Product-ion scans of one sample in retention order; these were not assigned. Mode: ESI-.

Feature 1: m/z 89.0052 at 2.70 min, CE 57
No.,M/Z,rel. int.
1,76.149,100

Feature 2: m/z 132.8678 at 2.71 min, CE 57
No.,M/Z,rel. int.
1,132.868,100
2,115.921,16
3,93.583,3
4,86.376,3
5,52.649,3
6,79.584,3

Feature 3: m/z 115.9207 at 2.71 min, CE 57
No.,M/Z,rel. int.
1,115.921,100
2,99.926,68
3,95.452,2
4,105.836,2
5,80.900,2

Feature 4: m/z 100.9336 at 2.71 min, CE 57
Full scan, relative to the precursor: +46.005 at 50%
No.,M/Z,rel. int.
1,100.933,100
2,69.846,27
3,87.632,26
4,50.595,24
5,78.164,24

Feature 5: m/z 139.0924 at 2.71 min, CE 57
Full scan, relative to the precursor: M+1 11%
No.,M/Z,rel. int.
1,139.093,100
2,104.917,54
3,50.959,39
4,72.431,36

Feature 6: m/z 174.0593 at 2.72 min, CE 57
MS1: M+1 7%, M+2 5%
No.,M/Z,rel. int.
1,174.059,100
2,99.926,48
3,115.920,32
4,116.929,30
5,165.879,17
6,93.886,14
7,54.018,12

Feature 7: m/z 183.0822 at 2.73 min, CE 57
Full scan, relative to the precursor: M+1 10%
No.,M/Z,rel. int.
1,183.082,100
2,139.092,100
3,136.071,2

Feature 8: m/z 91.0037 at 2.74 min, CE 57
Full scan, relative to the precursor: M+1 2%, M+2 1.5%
No.,M/Z,rel. int.
1,73.574,100
2,58.347,93
3,55.507,92
4,58.249,90

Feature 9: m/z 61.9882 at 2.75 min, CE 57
No.,M/Z,rel. int.
1,61.988,100

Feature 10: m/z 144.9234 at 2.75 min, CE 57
No.,M/Z,rel. int.
1,115.921,100
2,80.996,29
3,117.037,19
4,117.126,10
5,104.996,9

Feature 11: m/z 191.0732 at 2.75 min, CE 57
No.,M/Z,rel. int.
1,191.073,100
2,102.949,98
3,117.036,64
4,146.938,36
5,87.925,23
6,170.987,7
7,123.946,6
8,71.014,5
9,58.959,5
10,142.993,4
11,103.920,4
12,101.042,4
13,105.936,4
14,111.009,3
15,92.996,3
16,104.996,3
17,89.024,2

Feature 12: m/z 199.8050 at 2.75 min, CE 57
No.,M/Z,rel. int.
1,199.805,100
2,162.839,83
3,164.836,69
4,58.977,6
5,154.068,5
6,104.918,2

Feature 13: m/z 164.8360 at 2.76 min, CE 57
No.,M/Z,rel. int.
1,164.836,100
2,121.030,4
3,117.069,2
4,149.850,2
5,113.996,2

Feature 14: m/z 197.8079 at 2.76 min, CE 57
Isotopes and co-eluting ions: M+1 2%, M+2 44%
No.,M/Z,rel. int.
1,162.839,100
2,197.808,74
3,160.842,38

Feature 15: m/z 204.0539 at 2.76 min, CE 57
No.,M/Z,rel. int.
1,158.012,100
2,130.017,55
3,204.053,21
4,159.008,15
5,131.013,8
6,142.924,4
7,86.011,3
8,116.929,2
9,160.028,2

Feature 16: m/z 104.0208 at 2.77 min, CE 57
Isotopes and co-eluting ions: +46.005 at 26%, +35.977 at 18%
No.,M/Z,rel. int.
1,68.758,100
2,81.460,98
3,54.415,98
4,70.608,93
5,65.116,91
6,65.282,87

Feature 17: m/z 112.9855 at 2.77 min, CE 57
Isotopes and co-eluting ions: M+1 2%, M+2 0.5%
No.,M/Z,rel. int.
1,68.996,100
2,112.985,4

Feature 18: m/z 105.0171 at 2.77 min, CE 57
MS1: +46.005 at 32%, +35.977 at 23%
No.,M/Z,rel. int.
1,53.386,100
2,88.788,96
3,55.645,95
4,85.657,90
5,81.913,86

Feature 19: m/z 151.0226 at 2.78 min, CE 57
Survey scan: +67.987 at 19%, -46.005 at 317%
No.,M/Z,rel. int.
1,79.957,100
2,105.017,64
3,131.014,55
4,109.041,38
5,53.960,29

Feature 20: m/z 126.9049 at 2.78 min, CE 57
No.,M/Z,rel. int.
1,126.905,100
2,71.470,1
3,52.896,1
4,53.323,1
5,57.748,1

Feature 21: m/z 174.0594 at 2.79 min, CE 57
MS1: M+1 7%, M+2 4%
No.,M/Z,rel. int.
1,99.926,100
2,174.060,94
3,115.921,45
4,116.928,28
5,50.906,17

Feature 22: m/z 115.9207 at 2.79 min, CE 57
No.,M/Z,rel. int.
1,115.921,100
2,99.926,85
3,61.608,3
4,105.581,3
5,95.381,3
6,107.364,3
7,71.354,2
8,79.542,2
9,53.825,2
10,57.135,2
11,79.620,2

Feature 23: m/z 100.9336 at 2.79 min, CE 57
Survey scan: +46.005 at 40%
No.,M/Z,rel. int.
1,100.933,100
2,78.114,25

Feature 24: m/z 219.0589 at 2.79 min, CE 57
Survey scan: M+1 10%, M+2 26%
No.,M/Z,rel. int.
1,183.082,100
2,139.092,29
3,178.992,15
4,132.990,11

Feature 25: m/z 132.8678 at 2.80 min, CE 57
No.,M/Z,rel. int.
1,132.868,100
2,115.921,15
3,121.851,3
4,111.065,2

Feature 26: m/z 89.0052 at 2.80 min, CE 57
No.,M/Z,rel. int.
1,89.024,100

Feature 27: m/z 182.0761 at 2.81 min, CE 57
No.,M/Z,rel. int.
1,139.092,100
2,138.086,19
3,182.075,19
4,138.055,5
5,108.045,4

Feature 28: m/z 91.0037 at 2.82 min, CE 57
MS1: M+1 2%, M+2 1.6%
No.,M/Z,rel. int.
1,58.007,100
2,50.029,89

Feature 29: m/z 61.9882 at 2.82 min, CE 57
No.,M/Z,rel. int.
1,61.988,100

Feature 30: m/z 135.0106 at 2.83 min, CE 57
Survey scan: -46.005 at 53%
No.,M/Z,rel. int.
1,80.965,100
2,99.926,33

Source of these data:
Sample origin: Homo sapiens; Rickettsia parkeri
MS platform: Thermo Q Exactive HF hybrid Orbitrap
Treatment: Rickettsia parkeri infection
Material: A549 cells
Time: 4 days
Strain: A549
Run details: genotype: Rickettsia parkeri & human
Study: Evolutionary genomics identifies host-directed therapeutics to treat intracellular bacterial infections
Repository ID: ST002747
